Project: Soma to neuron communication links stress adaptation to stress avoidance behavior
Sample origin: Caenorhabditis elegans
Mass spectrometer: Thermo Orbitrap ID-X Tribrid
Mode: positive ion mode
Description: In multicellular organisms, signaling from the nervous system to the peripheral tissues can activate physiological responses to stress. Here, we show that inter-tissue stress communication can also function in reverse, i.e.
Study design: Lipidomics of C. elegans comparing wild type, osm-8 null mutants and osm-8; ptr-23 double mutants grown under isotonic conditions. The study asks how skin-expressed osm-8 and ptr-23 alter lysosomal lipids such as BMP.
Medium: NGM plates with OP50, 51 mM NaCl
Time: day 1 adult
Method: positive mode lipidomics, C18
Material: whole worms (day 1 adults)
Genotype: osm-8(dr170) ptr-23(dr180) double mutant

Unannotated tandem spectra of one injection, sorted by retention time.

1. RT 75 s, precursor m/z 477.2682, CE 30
<mz>119.086 59.060 260.674 194.891 184.454 156.708 259.572 196.455 70.391 53.688 74.372</mz>
<intensity>100 67 36 35 34 34 34 34 33 33 31</intensity>

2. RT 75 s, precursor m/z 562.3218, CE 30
<mz>184.169 210.222 500.416 140.175</mz>
<intensity>100 68 59 54</intensity>

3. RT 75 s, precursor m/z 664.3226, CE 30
<mz>184.073 496.263 457.097 495.261 439.211 119.066 264.950 136.176</mz>
<intensity>100 15 15 13 13 12 11 10</intensity>

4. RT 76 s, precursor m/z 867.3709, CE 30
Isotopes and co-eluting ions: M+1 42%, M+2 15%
<mz>453.167 184.073 437.190 454.173 125.934</mz>
<intensity>100 30 16 7 3</intensity>

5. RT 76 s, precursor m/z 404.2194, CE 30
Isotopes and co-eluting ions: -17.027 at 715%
<mz>331.131 387.192 88.112 204.088</mz>
<intensity>100 47 14 6</intensity>

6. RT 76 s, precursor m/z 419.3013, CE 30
<mz>419.303 236.103 119.085 120.089 121.092 311.305</mz>
<intensity>100 42 35 32 20 11</intensity>

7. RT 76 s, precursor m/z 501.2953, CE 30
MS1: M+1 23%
<mz>88.112 87.091 119.085 88.076</mz>
<intensity>100 31 3 1</intensity>

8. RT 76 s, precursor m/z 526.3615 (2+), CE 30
<mz>526.360 868.552 869.556 375.767 123.117 385.271 202.107 334.728 376.267 485.289 284.186 585.379 128.106 467.346 184.169 302.194 567.360 392.278 166.159 750.525 434.780 668.449 327.201 685.388 751.523 285.183 142.159 870.570</mz>
<intensity>100 41 19 15 14 10 9 7 7 7 6 6 4 4 4 4 4 4 3 3 3 3 3 3 2 2 2 2</intensity>

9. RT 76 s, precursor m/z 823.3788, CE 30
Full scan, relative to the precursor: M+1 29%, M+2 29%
<mz>437.194 184.074 438.198 233.191 577.573</mz>
<intensity>100 16 5 2 2</intensity>

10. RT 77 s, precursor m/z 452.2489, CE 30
<mz>151.165 92.139 346.074 220.849 101.221 70.436</mz>
<intensity>100 92 92 89 89 87</intensity>

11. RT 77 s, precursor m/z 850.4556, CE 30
<mz>437.193 184.073 437.138 119.086</mz>
<intensity>100 8 2 1</intensity>

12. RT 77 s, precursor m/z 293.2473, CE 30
<mz>293.249 109.101 95.427 72.233 112.252 84.744 112.262</mz>
<intensity>100 70 63 62 60 60 55</intensity>

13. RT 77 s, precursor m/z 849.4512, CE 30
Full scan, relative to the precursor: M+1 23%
<mz>184.074 119.086 120.089 514.837 438.927 184.091</mz>
<intensity>100 74 34 20 17 16</intensity>

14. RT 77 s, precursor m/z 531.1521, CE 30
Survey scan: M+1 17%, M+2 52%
<mz>170.154 119.086 209.011 471.133 263.007 116.107 469.112 337.061 117.102 200.163 405.314 235.027 163.001</mz>
<intensity>100 94 91 69 69 59 57 56 47 44 40 36 34</intensity>

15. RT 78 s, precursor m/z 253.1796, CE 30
<mz>109.101 125.096 253.178 107.085 123.116 169.017 83.085 137.097</mz>
<intensity>100 90 86 84 74 70 68 60</intensity>

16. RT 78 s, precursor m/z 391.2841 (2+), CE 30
<mz>149.023 102.092 116.107 599.390 167.035 123.117 84.829 84.081 361.103 284.724 131.071</mz>
<intensity>100 35 25 20 15 13 12 11 10 10 9</intensity>

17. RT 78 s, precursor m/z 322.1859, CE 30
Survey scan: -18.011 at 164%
<mz>149.009 52.970 84.056</mz>
<intensity>100 73 71</intensity>

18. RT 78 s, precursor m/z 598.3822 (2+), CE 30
<mz>598.383 184.170 1012.601 447.787 548.340 202.108 729.412 448.292 730.421 385.272 407.249 1013.609 406.749 164.302 216.121 629.330 346.148 356.708 241.313</mz>
<intensity>100 31 25 24 16 15 12 11 11 10 10 9 8 8 8 7 7 7 6</intensity>

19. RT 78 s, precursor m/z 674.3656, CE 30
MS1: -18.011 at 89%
<mz>184.073 243.134 73.973 302.058 97.960 150.944 190.149</mz>
<intensity>100 16 5 4 4 4 4</intensity>

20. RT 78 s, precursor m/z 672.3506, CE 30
<mz>184.073 213.123 156.932 114.031</mz>
<intensity>100 4 4 4</intensity>

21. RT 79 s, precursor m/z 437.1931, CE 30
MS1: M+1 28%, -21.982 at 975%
<mz>437.193 303.121</mz>
<intensity>100 2</intensity>

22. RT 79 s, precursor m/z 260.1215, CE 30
<mz>203.064 101.096 247.062 55.941 95.045</mz>
<intensity>100 44 36 32 30</intensity>

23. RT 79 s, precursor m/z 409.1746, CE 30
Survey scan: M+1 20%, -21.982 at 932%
<mz>409.175 391.318 66.667 91.784</mz>
<intensity>100 2 2 2</intensity>

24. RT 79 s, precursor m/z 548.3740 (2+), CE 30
<mz>548.374 912.578 397.781 146.118 202.108 356.740 184.170 123.117 398.284 498.330 629.405 385.270 868.554 498.832 196.936 673.419 147.916 146.851 419.527 419.619</mz>
<intensity>100 23 17 12 9 9 9 8 8 7 7 6 5 5 5 4 4 4 4 4</intensity>

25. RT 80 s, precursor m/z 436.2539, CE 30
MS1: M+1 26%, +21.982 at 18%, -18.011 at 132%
<mz>113.059 101.695 227.718 99.044 209.561 83.793</mz>
<intensity>100 57 54 53 52 52</intensity>

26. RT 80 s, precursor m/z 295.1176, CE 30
<mz>295.114 133.065 109.101 277.217 228.267 95.086</mz>
<intensity>100 94 64 51 34 34</intensity>

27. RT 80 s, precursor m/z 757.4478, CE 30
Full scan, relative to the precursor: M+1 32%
<mz>216.123 757.446 260.148 184.073 298.202 123.117 159.066 116.107 84.081 116.992 591.397</mz>
<intensity>100 99 61 53 50 23 21 15 13 10 10</intensity>

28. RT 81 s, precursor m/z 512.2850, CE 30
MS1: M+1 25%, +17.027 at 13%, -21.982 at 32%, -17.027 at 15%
<mz>204.854 133.086 194.819 380.068 408.961 393.137 156.934 460.192</mz>
<intensity>100 97 71 71 68 68 67 63</intensity>

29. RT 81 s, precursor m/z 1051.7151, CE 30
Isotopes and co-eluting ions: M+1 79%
<mz>385.268 209.060 1051.703 386.273 467.351 869.555 669.452 468.348 123.116 751.526 116.970 184.170 253.087 166.160 750.522 466.190 109.981 233.741 515.347 747.104</mz>
<intensity>100 67 61 47 46 45 37 35 31 30 30 28 28 26 25 25 23 22 22 21</intensity>

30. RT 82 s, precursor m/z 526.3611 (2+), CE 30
<mz>526.361 868.551 375.767 869.557 123.117 334.729 485.287 385.269 202.108 284.185 376.267 585.373 128.107 184.170 567.364 302.194 467.350 189.148 166.159 668.445 285.185 133.086 335.230 468.349 751.532 435.282 750.543 1045.804</mz>
<intensity>100 42 21 18 15 9 9 8 8 8 6 6 5 4 4 4 3 3 3 3 3 2 2 2 2 2 2 2</intensity>

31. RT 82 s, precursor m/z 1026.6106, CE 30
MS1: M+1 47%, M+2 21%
<mz>1026.613 184.170 216.123 360.166 385.270 123.117 926.523 529.311 643.350 166.160 285.180 184.074 442.249 611.400 429.228 130.014</mz>
<intensity>100 42 24 20 18 14 14 13 12 10 9 9 8 8 8 7</intensity>

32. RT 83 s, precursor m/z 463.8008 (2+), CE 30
<mz>463.804 216.123 356.743 119.086 413.759 284.684 123.116 334.727 115.239 239.363 97.065 153.824 447.529 210.111 123.080 187.999</mz>
<intensity>100 57 42 39 39 36 34 34 31 30 29 29 27 27 26 26</intensity>

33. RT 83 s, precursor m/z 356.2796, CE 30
<mz>88.112 356.283 144.142 80.996</mz>
<intensity>100 71 58 56</intensity>

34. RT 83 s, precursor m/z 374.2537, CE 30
<mz>169.085 123.080 208.434 120.272 90.347 98.163</mz>
<intensity>100 78 68 64 61 58</intensity>

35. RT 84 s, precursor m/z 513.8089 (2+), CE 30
<mz>513.811 334.728 123.117 216.123 406.751 360.166 843.443 119.085 407.253 585.375 202.107 380.947 184.169 337.482 147.597 117.917 124.382 148.338 125.104</mz>
<intensity>100 71 71 63 47 44 36 35 26 24 22 21 19 18 16 16 16 15 15</intensity>

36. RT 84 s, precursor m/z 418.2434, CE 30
<mz>119.085 88.112 120.089 123.080 111.080 134.916 63.048 159.116</mz>
<intensity>100 82 70 55 50 44 40 38</intensity>

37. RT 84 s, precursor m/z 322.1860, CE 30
<mz>50.232</mz>
<intensity>100</intensity>

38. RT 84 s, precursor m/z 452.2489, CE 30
<mz>88.112 89.060 363.300 270.199 87.881 370.248</mz>
<intensity>100 71 59 58 55 52</intensity>

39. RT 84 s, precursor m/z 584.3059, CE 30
<mz>88.112 385.854 77.902 127.164</mz>
<intensity>100 68 64 59</intensity>

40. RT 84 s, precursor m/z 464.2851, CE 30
<mz>285.183 97.065 216.124 99.045 306.697 254.775 350.381</mz>
<intensity>100 79 75 71 68 68 66</intensity>

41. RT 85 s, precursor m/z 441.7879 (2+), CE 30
<mz>102.091 441.788 216.123 334.728 123.117 699.404 585.375 202.107 335.229 234.178 485.283 284.186 700.409 586.378 217.127 628.416 176.092 119.086 385.270 159.065 302.195 285.183 128.107 298.202 234.680 402.214 467.348 103.094</mz>
<intensity>100 98 74 53 47 34 30 28 26 19 17 14 13 9 8 6 6 5 5 5 5 5 4 4 4 4 4 4</intensity>

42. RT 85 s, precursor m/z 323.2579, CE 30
<mz>123.117 153.127 323.262 149.132 123.080 121.101 83.085 135.117 109.101 119.155</mz>
<intensity>100 78 75 72 71 70 69 68 55 54</intensity>

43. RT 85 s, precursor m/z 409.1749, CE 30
<mz>409.177 269.981 370.920 153.128 209.114</mz>
<intensity>100 28 27 24 23</intensity>

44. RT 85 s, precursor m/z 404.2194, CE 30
<mz>88.112 331.127 97.064 99.043</mz>
<intensity>100 43 43 37</intensity>

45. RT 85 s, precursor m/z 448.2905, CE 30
<mz>88.112 113.060 166.130 51.328 156.546 66.452 113.398 56.230</mz>
<intensity>100 26 23 23 20 18 18 17</intensity>

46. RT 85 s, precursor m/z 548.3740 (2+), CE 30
<mz>548.375 397.781 146.118 498.331 356.741 913.582 912.578 407.711 424.313 120.088 379.315 347.978 209.969</mz>
<intensity>100 30 18 13 12 11 11 9 9 8 8 7 7</intensity>

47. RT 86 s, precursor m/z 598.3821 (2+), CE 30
<mz>598.385 406.748 447.788 184.170 548.343 1012.581 448.290 548.846 202.109 375.283 124.706 409.808 537.724</mz>
<intensity>100 25 23 21 16 13 11 11 10 10 9 8 8</intensity>

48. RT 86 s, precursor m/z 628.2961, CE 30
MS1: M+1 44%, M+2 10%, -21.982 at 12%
<mz>225.112 184.073 195.138 278.662</mz>
<intensity>100 26 10 10</intensity>

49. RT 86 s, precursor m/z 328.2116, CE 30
<mz>149.060 88.112 113.096 54.970 328.207 80.100</mz>
<intensity>100 56 56 55 53 49</intensity>

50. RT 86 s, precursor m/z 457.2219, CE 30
<mz>119.085 88.112 105.928 212.070</mz>
<intensity>100 6 5 5</intensity>

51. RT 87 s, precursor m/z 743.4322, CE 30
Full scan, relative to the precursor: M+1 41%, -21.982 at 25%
<mz>184.073 209.061 743.430 216.123 246.132 366.865 124.039 113.150 225.170 485.208</mz>
<intensity>100 38 29 23 17 15 14 13 13 12</intensity>
